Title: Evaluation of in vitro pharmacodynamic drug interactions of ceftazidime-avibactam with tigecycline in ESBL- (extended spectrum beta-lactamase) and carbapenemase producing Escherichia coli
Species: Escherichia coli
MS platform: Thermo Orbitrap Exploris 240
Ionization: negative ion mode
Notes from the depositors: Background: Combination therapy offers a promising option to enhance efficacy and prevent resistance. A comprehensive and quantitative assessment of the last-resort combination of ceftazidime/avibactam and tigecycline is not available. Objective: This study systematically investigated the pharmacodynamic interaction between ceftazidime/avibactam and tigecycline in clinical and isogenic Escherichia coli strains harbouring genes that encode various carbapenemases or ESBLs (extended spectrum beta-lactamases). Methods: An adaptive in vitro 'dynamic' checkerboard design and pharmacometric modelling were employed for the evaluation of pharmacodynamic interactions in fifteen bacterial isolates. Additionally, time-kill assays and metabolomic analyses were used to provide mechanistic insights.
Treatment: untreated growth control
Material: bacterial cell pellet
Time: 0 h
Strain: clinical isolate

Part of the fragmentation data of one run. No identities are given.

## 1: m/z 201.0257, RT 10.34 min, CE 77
MZ = [53.9183, 59.0139, 157.0358, 174.1752, 201.0262]
intensity = [2, 100, 7, 2, 9]

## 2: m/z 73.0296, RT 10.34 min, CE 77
MZ = [66.1919, 73.0296]
intensity = [7, 100]

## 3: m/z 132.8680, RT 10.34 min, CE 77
MZ = [44.9763, 97.6803, 132.8681]
intensity = [4, 4, 100]

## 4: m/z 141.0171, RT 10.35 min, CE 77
MZ = [59.0139]
intensity = [100]

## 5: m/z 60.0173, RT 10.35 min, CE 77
MZ = [60.0173]
intensity = [100]

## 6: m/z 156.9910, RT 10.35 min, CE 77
MZ = [40.4525, 46.1406, 59.0139, 70.2645, 74.4474, 76.1241, 95.1873, 98.2716, 122.6463]
intensity = [5, 4, 100, 5, 5, 6, 5, 5, 5]

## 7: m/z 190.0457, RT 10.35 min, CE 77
MZ = [44.0997, 58.3518, 58.3881, 77.0288, 89.3001, 108.0427, 122.0972, 126.1869]
intensity = [24, 22, 24, 36, 23, 100, 20, 28]

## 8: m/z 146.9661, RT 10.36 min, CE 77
MZ = [45.9935, 61.9885, 146.9662]
intensity = [4, 100, 1]

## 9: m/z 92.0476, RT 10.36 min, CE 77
MZ = [49.9916, 65.0147, 92.0478]
intensity = [13, 26, 100]

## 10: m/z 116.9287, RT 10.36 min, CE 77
MZ = [95.0185, 99.9260, 112.0843, 116.9289]
intensity = [7, 32, 8, 100]

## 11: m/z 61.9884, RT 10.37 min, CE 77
MZ = [45.9935, 61.9885]
intensity = [6, 100]

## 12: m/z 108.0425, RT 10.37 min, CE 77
MZ = [42.9916, 77.0286, 104.1427, 108.0424]
intensity = [4, 100, 5, 43]

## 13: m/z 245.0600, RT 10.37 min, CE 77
MZ = [54.0269, 61.9850, 61.9882, 160.0827, 173.1653, 205.8714, 223.0668]
intensity = [12, 13, 69, 100, 13, 13, 12]

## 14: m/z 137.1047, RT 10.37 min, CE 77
MZ = [94.9807, 116.0765, 137.1048]
intensity = [7, 8, 100]

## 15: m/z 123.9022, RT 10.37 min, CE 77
MZ = [42.9635, 87.0912, 97.0387, 123.9024]
intensity = [8, 9, 10, 100]

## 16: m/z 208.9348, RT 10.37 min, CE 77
MZ = [48.0024, 68.6302, 92.7730, 134.5115]
intensity = [99, 100, 96, 98]

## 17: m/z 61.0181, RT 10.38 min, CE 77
MZ = [45.9936, 61.0181]
intensity = [1, 100]

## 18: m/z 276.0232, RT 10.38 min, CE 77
MZ = [101.0149, 168.9932, 171.0094, 187.0027, 196.9988, 229.0148, 229.0555]
intensity = [25, 100, 64, 23, 25, 30, 23]

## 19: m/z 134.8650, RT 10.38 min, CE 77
MZ = [51.9563, 62.9198, 102.9843, 134.8657]
intensity = [4, 5, 4, 100]

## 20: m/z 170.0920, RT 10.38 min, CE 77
MZ = [50.2911, 82.4454, 103.9650, 168.3788]
intensity = [90, 100, 100, 85]

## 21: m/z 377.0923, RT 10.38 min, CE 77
MZ = [66.2132, 74.8738, 76.4101, 171.0095, 218.0177, 280.3719, 363.6209]
intensity = [69, 75, 90, 100, 92, 86, 79]

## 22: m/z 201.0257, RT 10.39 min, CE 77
MZ = [59.0139, 88.9498, 157.0365, 201.0268]
intensity = [100, 2, 7, 11]

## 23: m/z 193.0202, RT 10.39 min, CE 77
MZ = [61.9885, 63.9646, 109.2011]
intensity = [100, 15, 16]

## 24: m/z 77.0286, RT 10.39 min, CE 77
MZ = [44.1618, 44.3660, 46.9487, 58.9879, 59.9840, 62.3491, 65.6419, 65.9898, 70.5956, 77.0286]
intensity = [13, 11, 12, 11, 10, 10, 12, 10, 10, 100]

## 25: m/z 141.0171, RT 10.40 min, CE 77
MZ = [59.0139]
intensity = [100]

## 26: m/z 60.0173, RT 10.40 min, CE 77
MZ = [60.0173]
intensity = [100]

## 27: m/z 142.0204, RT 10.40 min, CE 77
MZ = [47.1430, 58.3278, 58.9166, 59.0139, 60.0172, 82.6948, 120.2941, 121.7995]
intensity = [8, 6, 6, 90, 100, 7, 7, 6]

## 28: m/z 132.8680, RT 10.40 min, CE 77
MZ = [78.8201, 81.2220, 97.2634, 103.8169, 119.8744, 132.8681]
intensity = [5, 5, 5, 5, 5, 100]

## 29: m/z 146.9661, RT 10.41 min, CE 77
MZ = [45.9936, 61.9885, 146.9658]
intensity = [3, 100, 1]

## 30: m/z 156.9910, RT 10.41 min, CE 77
MZ = [59.0139, 95.3135, 135.5613, 138.9314]
intensity = [100, 6, 6, 6]
